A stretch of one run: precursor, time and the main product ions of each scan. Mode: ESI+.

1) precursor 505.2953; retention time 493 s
505.2981; 100
503.3568; 6
486.4284; 6
469.7035; 6
448.2936; 10
447.2656; 7
445.2905; 6
419.1898; 6
395.1743; 6
393.1866; 9
308.2037; 8
295.1938; 6
251.1274; 6
230.0711; 6
223.0495; 6
193.1417; 6
193.0842; 7
169.0482; 6
151.1102; 6
151.0760; 5
141.0966; 6
93.0162; 8

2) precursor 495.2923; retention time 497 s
495.2914; 100
493.3594; 16
448.2369; 12
440.2300; 12
435.2720; 24
392.3049; 14
383.1781; 16
314.1588; 12
280.1611; 13
251.0980; 13
249.1881; 12
234.1916; 12
233.1928; 13
216.1392; 14
208.9002; 13
187.0956; 14
186.0838; 15
185.0784; 40
169.0777; 14
169.0415; 12
157.0896; 13
156.0424; 12

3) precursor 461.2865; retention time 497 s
461.2844; 100
458.3073; 10
387.0465; 9
314.1377; 9
307.2732; 13
307.1986; 9
302.2170; 8
289.1867; 8
258.1800; 8
231.1865; 7
226.1394; 11
213.0785; 9
208.1395; 9
199.0799; 11
197.0737; 9
192.1432; 9
191.1470; 9
184.0706; 8
149.0988; 9
118.0888; 10
95.0865; 9
86.0653; 8

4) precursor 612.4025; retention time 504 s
612.4005; 100
610.3549; 12
606.3582; 9
602.0776; 10
563.3777; 11
553.3792; 18
552.3743; 24
536.1705; 10
468.3152; 8
418.2644; 14
389.2513; 9
336.2542; 8
335.2088; 14
329.1423; 8
326.1592; 10
308.1448; 21
282.1474; 9
266.1361; 9
233.1742; 12
206.1365; 9
164.9261; 9
162.0539; 10

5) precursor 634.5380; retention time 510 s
632.4233; 14
575.4393; 13
573.3743; 12
572.3530; 12
428.9168; 12
424.2812; 13
404.2582; 13
383.0209; 12
355.2715; 17
354.2704; 34
353.2649; 100
311.2972; 16
305.2703; 15
304.2603; 45
301.1190; 12
290.8591; 14
260.1674; 12
247.1932; 12
238.1479; 14
155.1052; 13
147.1102; 14
107.0466; 12

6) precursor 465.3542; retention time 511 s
465.3552; 100
419.3892; 4
405.9420; 5
368.3554; 6
354.2471; 5
353.2313; 20
328.2700; 5
293.0801; 4
266.1880; 7
262.1910; 5
262.1070; 4
220.1850; 5
213.0927; 5
187.9528; 5
178.0493; 4
161.1315; 4
157.1136; 4
151.0761; 5
150.0942; 6
149.0282; 5
135.0055; 6
121.0667; 4

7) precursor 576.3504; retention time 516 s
576.3483; 100
574.3299; 16
518.3444; 14
517.3105; 21
516.3336; 17
464.2130; 17
461.2852; 14
460.2634; 15
294.1736; 21
293.1710; 78
267.1312; 18
266.1401; 87
252.2098; 14
238.1150; 23
237.1089; 53
225.1173; 16
224.1064; 16
212.0930; 16
156.0375; 19
151.0715; 15
143.1706; 14
133.0656; 15

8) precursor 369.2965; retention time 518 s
369.2959; 100
326.3239; 5
325.3300; 10
324.3274; 15
316.3216; 6
307.0669; 4
260.1296; 4
256.3045; 5
237.1145; 5
226.0013; 5
201.1266; 5
200.1120; 5
188.0725; 4
186.0497; 5
182.7993; 5
168.0784; 4
159.0647; 8
143.0870; 4
131.0868; 4
128.1086; 5
126.0514; 5
100.1119; 5

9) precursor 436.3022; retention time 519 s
436.2997; 100
395.2666; 12
374.3124; 9
326.1876; 8
324.1778; 30
312.3285; 10
306.9450; 12
296.1791; 10
278.1741; 9
277.2863; 10
266.0709; 9
256.9861; 9
213.0083; 9
212.0491; 10
196.1658; 11
192.9483; 13
190.8471; 13
178.1022; 12
170.1051; 8
152.0990; 9
137.1201; 9
103.0490; 10

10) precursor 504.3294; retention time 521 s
504.3292; 100
502.3216; 8
501.3924; 6
444.3061; 8
393.2013; 7
392.2038; 23
332.1856; 5
276.1187; 7
253.1382; 6
238.1332; 8
237.1315; 5
236.1290; 11
208.1320; 6
199.0970; 7
197.0794; 23
181.1207; 15
179.0721; 5
165.0896; 8
165.0564; 5
135.0800; 14
133.0632; 7
107.0903; 5

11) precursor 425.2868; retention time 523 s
425.2851; 100
423.2755; 14
423.2209; 8
364.2622; 6
324.3239; 10
243.2334; 7
242.2050; 7
227.0249; 6
204.1236; 14
186.1150; 6
183.0093; 7
177.0878; 7
169.0336; 6
162.0771; 6
160.1187; 7
155.0712; 9
137.0668; 13
133.0631; 8
127.0759; 11
111.8987; 7
94.0700; 8
91.0558; 6

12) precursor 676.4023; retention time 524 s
676.4012; 100
663.4547; 11
618.3788; 13
617.4697; 8
617.3881; 10
616.3789; 30
615.3882; 9
607.3894; 14
551.3220; 21
505.2590; 9
504.2489; 12
495.2644; 10
336.1765; 6
324.1768; 7
309.1270; 8
308.1782; 11
306.1693; 25
288.1579; 14
267.1221; 9
260.1663; 13
249.1109; 8
233.1538; 10

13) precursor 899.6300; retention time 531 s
896.6442; 4
590.3743; 3
590.3439; 3
507.3281; 4
506.3331; 7
505.3886; 3
505.3313; 24
504.3287; 100
503.3097; 8
502.7240; 2
502.3148; 12
419.2949; 3
418.2939; 8
416.3294; 3
416.2744; 4
325.2651; 2
273.2003; 2
259.1708; 3
236.2157; 3
234.9190; 2
220.1054; 3
113.1301; 3

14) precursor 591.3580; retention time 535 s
591.3558; 100
589.3577; 26
588.3491; 18
531.3429; 21
530.3434; 40
528.3272; 27
479.2283; 11
474.2759; 16
418.2116; 12
358.1967; 14
281.1375; 33
280.1523; 26
263.1281; 11
262.1497; 17
260.1271; 21
235.1344; 15
234.1459; 11
232.1286; 12
216.1400; 16
214.1233; 11
188.1425; 13
174.1308; 11

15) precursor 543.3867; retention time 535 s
543.3859; 100
346.7949; 11
287.1755; 10
268.1934; 11
264.1254; 14
239.0938; 19
237.1091; 11
225.0800; 15
221.0831; 18
218.1136; 23
193.0860; 26
190.1222; 10
179.0685; 20
162.1351; 11
151.0740; 10
149.0746; 12
149.0576; 11
133.0656; 12
115.0775; 11
111.1200; 11
109.1008; 11
99.0509; 16

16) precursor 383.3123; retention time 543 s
383.3119; 100
381.2330; 11
378.1805; 12
368.2532; 10
345.2580; 11
325.3248; 9
324.3286; 12
284.3020; 11
248.2724; 10
236.1303; 13
214.2523; 10
212.2335; 12
205.1958; 10
149.1375; 15
148.1124; 9
141.1629; 12
139.0381; 9
130.0466; 10
110.0704; 10
105.0709; 13
97.1018; 11
93.0719; 12

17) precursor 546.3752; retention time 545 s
546.3747; 100
544.3661; 38
543.3720; 9
516.3518; 9
490.3498; 10
435.2600; 18
434.2478; 41
433.2378; 9
432.2369; 30
431.2550; 10
417.2416; 9
416.2386; 14
378.2213; 30
370.2381; 11
332.2244; 11
322.1227; 15
320.1121; 12
276.1570; 16
216.1352; 9
192.0659; 13
179.0454; 8
124.0797; 8

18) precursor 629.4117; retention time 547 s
629.4105; 100
627.4376; 13
573.3965; 14
572.3883; 38
570.3934; 14
569.4029; 15
520.2987; 19
519.2710; 14
518.2722; 18
503.2830; 17
463.3012; 30
461.2720; 31
460.2677; 33
421.2524; 45
410.2793; 15
308.1492; 51
283.1223; 12
280.1523; 19
244.1334; 14
242.0997; 18
216.1323; 15
100.1120; 13

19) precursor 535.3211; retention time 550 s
535.3240; 100
532.8565; 13
475.2982; 18
473.2475; 13
472.3686; 13
424.2087; 16
423.1986; 38
361.2179; 13
346.3334; 13
322.3111; 14
295.1152; 13
282.2808; 15
281.1631; 13
261.1041; 13
235.1629; 13
231.2496; 15
211.1384; 13
204.1462; 16
204.0724; 13
193.0469; 23
191.1357; 14
180.1029; 13

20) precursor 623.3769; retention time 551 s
623.3737; 100
621.4191; 6
621.3634; 21
564.3655; 5
563.3551; 8
562.3460; 6
509.2260; 7
479.2305; 6
463.2987; 8
421.2549; 12
410.2791; 6
359.3129; 5
340.1769; 7
308.1475; 7
280.1526; 8
277.1579; 5
276.1536; 6
239.0908; 28
237.0766; 8
221.0823; 20
195.1035; 11
193.0885; 9

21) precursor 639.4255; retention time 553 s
639.4236; 43
637.4039; 43
636.4052; 63
634.8627; 9
583.3609; 13
577.4868; 8
577.3878; 22
576.3875; 29
556.4113; 23
554.3981; 18
530.2677; 9
527.3032; 14
524.2896; 15
366.2263; 11
334.1966; 12
266.1526; 9
263.1740; 10
259.1583; 9
255.2718; 9
237.1243; 9
220.1806; 24
219.1743; 100

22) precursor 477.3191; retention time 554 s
477.3168; 100
475.4156; 7
475.2996; 12
474.2397; 8
366.1942; 18
365.1974; 22
363.1744; 17
261.1241; 7
251.0539; 13
247.1340; 7
213.1048; 7
171.0803; 15
167.0831; 8
163.0402; 8
160.0813; 8
159.0795; 8
146.1042; 11
145.0608; 8
131.0872; 8
118.0846; 14
109.1050; 8
88.0388; 14

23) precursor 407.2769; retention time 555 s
407.2759; 85
395.6908; 6
361.3472; 7
342.6776; 7
342.2987; 6
330.3522; 7
305.2660; 8
297.1570; 8
296.1536; 18
295.2094; 13
295.2039; 9
295.1507; 100
264.2686; 6
240.0877; 9
229.8345; 6
226.8516; 9
208.9894; 10
183.0268; 35
155.1152; 9
138.9915; 7
123.0816; 7
110.1227; 8

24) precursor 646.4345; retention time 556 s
646.4377; 100
644.4142; 58
589.3771; 18
586.4018; 47
533.3181; 24
477.2394; 22
474.2939; 25
432.2400; 22
431.2484; 21
417.2244; 18
410.2892; 26
371.2280; 41
353.2159; 21
340.1760; 26
323.1689; 24
298.1609; 22
283.1165; 29
280.1558; 18
247.0906; 24
213.0778; 38
204.1239; 18
148.1102; 21

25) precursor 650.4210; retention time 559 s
650.4229; 100
648.3998; 12
592.4053; 13
591.4027; 34
590.4001; 94
589.3654; 13
569.4223; 19
568.4235; 65
538.3005; 21
478.2743; 15
457.3049; 29
456.2914; 14
438.2836; 11
396.2728; 11
363.2593; 10
344.1704; 19
334.1624; 11
326.1605; 12
307.1633; 14
304.1484; 14
284.1476; 22
182.0776; 13

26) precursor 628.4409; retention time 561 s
626.3861; 18
569.4263; 57
568.4916; 18
568.4154; 100
518.2683; 19
457.3400; 19
456.2947; 53
438.2793; 27
372.2388; 28
355.2312; 27
354.2275; 54
344.1709; 42
326.1567; 31
284.1469; 39
251.0923; 18
242.1024; 85
211.1012; 23
201.0948; 25
200.0889; 24
182.0800; 40
155.0885; 20
97.0725; 18

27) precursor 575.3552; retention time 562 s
575.3565; 100
573.4252; 37
572.3973; 14
563.7923; 7
464.2378; 11
463.2284; 23
462.2821; 26
461.3755; 8
461.3024; 11
460.2592; 12
403.2071; 8
376.1776; 7
351.1049; 9
332.1524; 9
277.2112; 9
199.0578; 7
193.1173; 10
177.0889; 17
167.0703; 7
97.0648; 11
85.1036; 7
81.0524; 8

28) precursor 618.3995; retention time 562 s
618.4031; 78
575.4086; 11
558.3877; 23
421.2592; 15
417.2724; 22
365.1953; 32
336.2188; 16
335.2178; 35
320.1476; 18
311.1608; 11
310.3122; 26
294.1331; 66
279.1519; 13
277.1814; 11
276.1290; 18
271.1272; 16
250.1465; 24
248.1246; 24
212.1003; 13
211.0967; 100
179.1044; 14
165.0900; 11

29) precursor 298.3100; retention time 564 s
298.3084; 100
296.3160; 10
280.3044; 6
254.2916; 10
200.0827; 9
198.0912; 10
188.0690; 26
186.1913; 17
186.0530; 14
183.0742; 13
176.0632; 11
175.0629; 35
173.0899; 8
172.0792; 10
160.0687; 12
159.0718; 5
146.0609; 14
130.1353; 11
127.9314; 12
116.1047; 11
107.0837; 8
102.0900; 26

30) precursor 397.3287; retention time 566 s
397.3285; 100
395.2637; 5
393.8027; 8
381.3149; 6
377.8833; 6
357.1534; 6
353.2233; 8
327.7053; 5
311.2867; 8
239.1798; 6
215.1759; 5
207.1255; 5
192.1047; 8
179.9752; 8
177.0959; 8
145.0966; 8
134.1041; 7
133.0335; 6
110.1039; 6
100.8994; 5
93.0701; 8
57.9438; 4

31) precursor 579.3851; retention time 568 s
579.3892; 100
577.3696; 41
576.3800; 21
519.3671; 13
496.4119; 11
468.2711; 15
467.2625; 25
466.2436; 11
465.2433; 41
427.2873; 10
411.1978; 10
381.3259; 10
353.1156; 10
342.2404; 11
325.9473; 10
300.2567; 12
276.1525; 10
256.2252; 10
254.2244; 9
243.1308; 10
167.1058; 10
97.1036; 11

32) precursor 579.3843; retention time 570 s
579.3837; 100
577.3694; 76
541.6429; 14
520.3633; 19
518.3886; 17
467.2576; 65
466.2530; 17
465.2416; 29
439.3201; 12
429.6859; 13
293.1649; 12
256.1200; 17
240.1844; 16
239.0961; 13
223.1444; 13
216.1036; 13
210.9620; 13
198.1816; 14
197.0749; 14
153.0616; 13
135.1139; 13
111.0506; 12

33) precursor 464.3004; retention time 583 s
464.3029; 6
391.2582; 5
391.2285; 6
390.2267; 11
353.1773; 6
352.1783; 14
335.1650; 15
334.1635; 40
279.1570; 7
279.1021; 15
278.1010; 77
258.1863; 5
223.0411; 17
222.0385; 100
194.0433; 27
190.0903; 5
181.1238; 6
179.0297; 6
162.0895; 5
149.0963; 5
139.0400; 14
51.9244; 5

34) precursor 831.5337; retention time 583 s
831.5319; 100
829.5339; 13
827.5483; 8
772.5086; 21
771.5068; 44
769.5249; 6
750.5505; 10
749.5290; 12
737.6259; 6
712.4860; 6
711.4819; 5
689.5011; 8
578.3901; 6
577.3811; 15
465.2548; 9
391.2386; 6
340.1869; 6
207.0997; 6
184.0786; 10
168.1423; 6
124.0875; 8
90.9801; 8

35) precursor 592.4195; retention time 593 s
592.4169; 45
590.5156; 23
490.3542; 29
434.2880; 34
406.2197; 45
379.2337; 34
378.2292; 71
360.2190; 31
332.2211; 38
312.3126; 23
310.3087; 58
304.1561; 36
287.1448; 37
286.1406; 98
276.1587; 26
245.1160; 43
199.1300; 80
191.1250; 26
190.1230; 100
188.1073; 32
176.1079; 25
161.0925; 27

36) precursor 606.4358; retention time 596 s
606.4361; 91
494.3069; 27
448.3105; 9
435.2909; 13
434.2912; 39
382.1869; 13
364.1742; 24
337.1843; 15
336.1797; 52
323.1665; 9
322.1646; 54
304.1566; 9
294.1669; 10
277.1609; 24
276.1593; 100
264.1236; 10
258.1493; 54
235.1341; 38
234.1478; 17
217.1211; 36
190.1196; 16
189.1269; 15

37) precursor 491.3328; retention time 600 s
491.3325; 100
489.2964; 8
488.8482; 7
488.3694; 10
457.3229; 8
449.2981; 8
439.4003; 7
431.3658; 8
381.2153; 9
380.2044; 14
379.2090; 64
362.2280; 7
321.1420; 8
310.8239; 8
226.8963; 8
220.1027; 7
191.0673; 7
166.0208; 7
148.1028; 8
123.0765; 7
108.0898; 8
81.0738; 8

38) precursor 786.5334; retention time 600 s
786.5329; 100
784.6039; 15
784.5479; 11
784.5021; 14
783.5628; 22
621.4302; 11
610.4734; 11
561.3658; 17
506.3307; 14
402.2780; 11
395.1659; 11
360.2501; 11
302.2067; 26
273.7003; 19
244.1627; 27
233.1760; 10
215.1457; 19
187.1390; 11
186.1230; 33
175.1330; 11
124.0864; 27
117.0894; 23

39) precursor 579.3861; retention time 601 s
579.3846; 100
577.3702; 90
576.8232; 5
576.4120; 5
575.4374; 5
521.3083; 12
474.3995; 4
467.2578; 23
466.2458; 12
465.2474; 34
409.1783; 5
339.3553; 4
335.1096; 6
323.1652; 4
307.1479; 4
284.1381; 4
260.2091; 5
233.1403; 4
223.1409; 7
203.1310; 4
181.0879; 5
175.1542; 5

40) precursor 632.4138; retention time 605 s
632.4129; 100
630.4723; 18
630.4120; 14
577.4634; 11
559.3546; 13
521.2913; 12
520.2906; 28
441.2882; 11
427.3136; 12
381.2773; 15
342.2624; 13
342.1960; 15
335.1699; 12
333.3183; 12
297.1791; 10
296.1812; 16
260.1453; 12
241.0777; 12
213.1260; 17
212.1287; 16
202.0738; 11
156.0774; 10

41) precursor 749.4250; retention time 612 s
747.4882; 29
746.4990; 42
745.5772; 19
745.4971; 67
731.4058; 19
686.4750; 38
619.2908; 17
607.3824; 18
527.2925; 18
472.2417; 28
471.2367; 42
416.1816; 19
415.1769; 35
408.2358; 18
352.1742; 24
335.1678; 31
334.1647; 100
306.1661; 18
277.1548; 22
260.1660; 30
242.1498; 18
115.0754; 16

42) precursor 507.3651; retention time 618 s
507.3641; 100
505.3475; 28
504.2796; 6
447.3368; 4
396.2463; 9
395.2401; 22
393.2232; 13
329.1860; 4
298.6783; 5
283.1772; 4
283.1174; 10
281.9742; 4
240.1523; 4
239.0599; 5
225.9721; 4
223.1688; 5
211.0925; 4
175.0358; 4
137.1019; 4
127.0380; 4
110.0624; 4
110.0059; 4

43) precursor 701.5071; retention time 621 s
701.5052; 100
699.5430; 11
699.4638; 18
674.5092; 11
641.4865; 13
589.3823; 20
488.3032; 10
485.9384; 10
417.2440; 18
377.1801; 10
321.2829; 16
267.0865; 22
265.0672; 10
264.1239; 12
249.0753; 25
247.0587; 10
235.1661; 10
225.0690; 12
223.0992; 10
221.0789; 21
193.0914; 10
118.0871; 20

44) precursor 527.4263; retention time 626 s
527.4272; 100
525.4106; 12
524.3129; 4
509.3249; 5
507.4232; 4
467.2087; 5
463.2382; 5
416.2810; 5
405.2018; 7
356.0720; 4
242.1587; 4
240.1552; 4
230.1116; 5
212.1621; 4
207.0710; 5
197.0208; 6
181.0461; 5
177.1725; 4
162.0161; 5
115.0694; 5
99.0488; 5
98.0601; 4

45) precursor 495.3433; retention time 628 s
495.3424; 100
459.4254; 10
383.2225; 34
338.3598; 12
327.2468; 10
315.1602; 11
286.8857; 10
284.8052; 12
272.2617; 10
266.9997; 10
258.1576; 11
255.1258; 11
243.1188; 12
195.1030; 11
181.0492; 17
175.1515; 11
157.0921; 10
153.0521; 10
151.1252; 11
148.1222; 13
109.0650; 19
90.9763; 11

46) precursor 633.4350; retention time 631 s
633.4351; 100
631.5010; 19
631.4109; 26
630.5025; 17
575.4423; 10
574.4431; 15
523.3226; 24
522.3198; 23
521.3074; 37
520.3229; 18
504.2935; 9
502.3054; 8
434.3145; 11
409.1872; 22
390.1904; 9
369.2579; 9
350.1994; 8
241.0700; 11
179.0964; 9
177.0873; 12
168.9254; 9
136.0774; 8

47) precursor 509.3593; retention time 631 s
509.3607; 100
507.4297; 10
507.3362; 19
494.4821; 7
469.3560; 8
397.2361; 20
385.2656; 8
371.1780; 8
363.1370; 7
343.1269; 7
324.1884; 10
300.1577; 8
289.1566; 7
286.9904; 7
256.2589; 10
255.2499; 7
237.2379; 7
236.8981; 9
232.8856; 8
227.8979; 8
225.1125; 9
200.8230; 7

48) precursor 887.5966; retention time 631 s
887.5911; 100
884.6273; 20
883.5983; 29
830.5863; 20
828.5499; 48
827.5735; 32
495.8668; 20
489.2137; 19
475.3356; 23
469.2649; 25
447.2321; 23
421.2502; 22
407.2195; 20
342.1040; 19
337.1326; 21
280.1647; 20
274.1744; 20
269.1026; 24
210.0542; 26
175.1359; 25
175.0307; 21
109.1009; 19

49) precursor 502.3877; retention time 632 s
502.3885; 40
416.7637; 6
391.2659; 32
390.2632; 100
373.2561; 21
372.2513; 49
372.1623; 7
309.2799; 6
279.1435; 17
278.1370; 32
273.0000; 7
264.0808; 6
262.1281; 10
261.1349; 15
260.1268; 63
245.1153; 16
243.8506; 6
232.1350; 12
231.0926; 15
225.2284; 6
211.1934; 6
113.9308; 7

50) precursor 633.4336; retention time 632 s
633.4332; 100
631.5000; 22
631.4035; 25
630.5142; 16
630.4816; 21
576.4502; 12
575.4317; 13
572.4331; 22
563.4702; 18
553.8474; 13
523.3207; 16
522.3357; 25
521.3623; 12
521.3154; 41
503.3111; 20
502.3080; 25
409.1836; 19
351.1747; 14
241.0706; 16
231.2045; 12
175.1330; 13
89.0619; 13

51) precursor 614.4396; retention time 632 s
614.4363; 100
612.9160; 7
611.4108; 6
558.4141; 5
503.3133; 10
502.3102; 23
482.3339; 5
430.2885; 7
421.2787; 5
390.1898; 8
371.2462; 5
311.2864; 5
304.1794; 5
239.0923; 6
227.0879; 5
215.8586; 5
211.0547; 5
198.1496; 5
195.0668; 7
179.0295; 5
169.0491; 6
109.0695; 5

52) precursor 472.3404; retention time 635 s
469.3854; 13
361.2232; 22
360.2175; 87
359.7766; 9
342.2012; 14
334.2305; 9
333.2253; 37
332.2216; 100
321.2025; 9
314.2136; 17
249.0962; 10
248.0921; 14
236.9559; 9
202.0867; 9
186.0881; 9
185.0805; 11
184.0773; 12
175.8362; 8
174.0902; 9
158.0968; 32
156.0821; 10
129.0724; 19

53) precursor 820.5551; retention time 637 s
820.5431; 100
818.6401; 31
818.5780; 45
818.5373; 29
817.5618; 58
816.5596; 65
761.5447; 34
760.5314; 29
759.4952; 23
649.4161; 25
648.4065; 63
588.3798; 31
536.2803; 32
508.2495; 28
490.2799; 25
477.2608; 30
476.2594; 69
421.1985; 26
420.1949; 65
374.1946; 41
258.1675; 23
249.1714; 29

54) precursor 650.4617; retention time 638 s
650.4599; 100
648.4515; 44
647.4404; 68
636.5983; 10
539.3420; 12
538.3583; 19
538.3310; 45
535.3235; 18
519.3347; 10
468.2976; 11
467.2055; 11
465.2625; 15
390.1981; 12
363.2018; 10
352.1487; 11
338.2105; 11
288.1976; 10
263.1552; 10
262.1468; 13
260.1294; 10
205.1394; 10
187.1530; 10

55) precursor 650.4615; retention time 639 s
650.4604; 100
648.4550; 45
648.0997; 16
647.4473; 33
646.4913; 19
594.3961; 15
589.4329; 44
538.3347; 22
538.3275; 34
536.3310; 14
512.8757; 18
492.3292; 22
323.2954; 14
316.8212; 14
316.1882; 15
306.1245; 22
228.8771; 13
217.1429; 15
216.1328; 13
191.0756; 13
181.1024; 13
63.0118; 14

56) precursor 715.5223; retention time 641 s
715.5227; 100
713.5084; 22
712.4683; 11
688.5085; 21
686.5032; 12
659.4778; 13
648.7067; 12
604.3904; 28
603.4008; 17
578.5208; 13
573.4788; 11
545.3735; 11
422.2556; 13
421.2532; 53
365.7209; 11
335.2186; 11
283.0780; 15
277.9593; 14
265.0685; 22
261.1012; 13
260.0903; 11
247.0681; 11

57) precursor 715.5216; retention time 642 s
715.5243; 100
711.5977; 11
703.0712; 11
688.5027; 16
659.4476; 12
604.4158; 16
603.3958; 11
578.5052; 19
577.5151; 15
576.4940; 11
574.4815; 12
429.7821; 12
421.2587; 22
395.2006; 12
372.6769; 12
361.2037; 11
303.1177; 11
281.1870; 12
267.0903; 17
247.0558; 11
132.0974; 11
107.9660; 11

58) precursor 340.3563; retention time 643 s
340.3540; 100
338.3530; 13
296.2888; 8
296.1827; 8
266.2049; 7
248.2448; 7
227.1273; 11
226.0706; 6
214.2120; 8
198.2229; 11
186.0694; 12
186.0504; 10
184.0493; 7
175.0808; 7
158.1556; 11
125.0985; 9
123.1142; 8
118.0911; 12
102.0924; 18
93.0722; 10
91.0504; 12
85.1036; 10

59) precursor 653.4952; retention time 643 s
653.4970; 100
651.4758; 12
650.7347; 6
650.4597; 23
615.5828; 6
575.4353; 6
538.3303; 8
519.3957; 8
371.2523; 10
349.2522; 6
336.2208; 6
318.2137; 6
307.2005; 7
295.1129; 8
285.1835; 8
285.0957; 7
282.2784; 6
265.0677; 7
251.1410; 6
170.8689; 6
128.0327; 6
124.1132; 6

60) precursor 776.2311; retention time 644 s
774.5274; 29
446.1170; 17
445.1151; 23
429.0885; 24
372.0972; 20
371.1022; 63
361.0197; 14
359.0288; 26
357.0724; 29
356.0692; 50
355.0677; 100
305.1440; 17
301.0598; 13
300.0673; 21
299.0620; 29
298.0778; 19
297.0814; 36
285.0096; 27
283.0484; 15
224.0627; 17
223.0662; 38
97.0687; 12

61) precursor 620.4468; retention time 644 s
620.4464; 100
617.5811; 31
617.4501; 38
573.3473; 33
560.4252; 46
507.2899; 40
465.2094; 37
464.3421; 52
352.3388; 30
340.8734; 33
304.1940; 32
297.2923; 42
296.3128; 34
296.2571; 51
240.1940; 69
218.1501; 36
218.1161; 37
209.1103; 46
209.0816; 33
175.1123; 30
132.1009; 31
115.0819; 30

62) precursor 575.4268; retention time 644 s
575.4280; 100
573.5751; 5
573.4868; 15
573.4242; 12
573.3697; 11
534.3874; 6
467.3159; 11
465.3337; 5
465.2935; 19
459.3154; 5
445.4179; 5
445.2945; 6
431.3995; 6
353.1577; 10
299.1873; 5
296.1913; 5
295.1920; 10
237.1413; 7
192.1132; 5
165.9058; 5
165.0874; 7
101.0713; 5

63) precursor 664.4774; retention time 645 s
664.4767; 100
662.4734; 11
661.4646; 27
607.3911; 10
604.4500; 5
554.3580; 6
553.3546; 20
552.3522; 35
551.3258; 12
508.3614; 5
493.3410; 7
492.3337; 9
440.2277; 18
381.2149; 5
380.2027; 9
336.2173; 5
334.2021; 6
306.1316; 7
290.2100; 7
278.1432; 6
262.1453; 5
165.0948; 4

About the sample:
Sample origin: Pseudomonas aeruginosa
MS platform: maXis
Preparation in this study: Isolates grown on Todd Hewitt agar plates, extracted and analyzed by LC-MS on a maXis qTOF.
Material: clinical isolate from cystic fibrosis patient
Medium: Todd Hewitt agar
Title: CF Strains Todd Hewitt Agar
MassIVE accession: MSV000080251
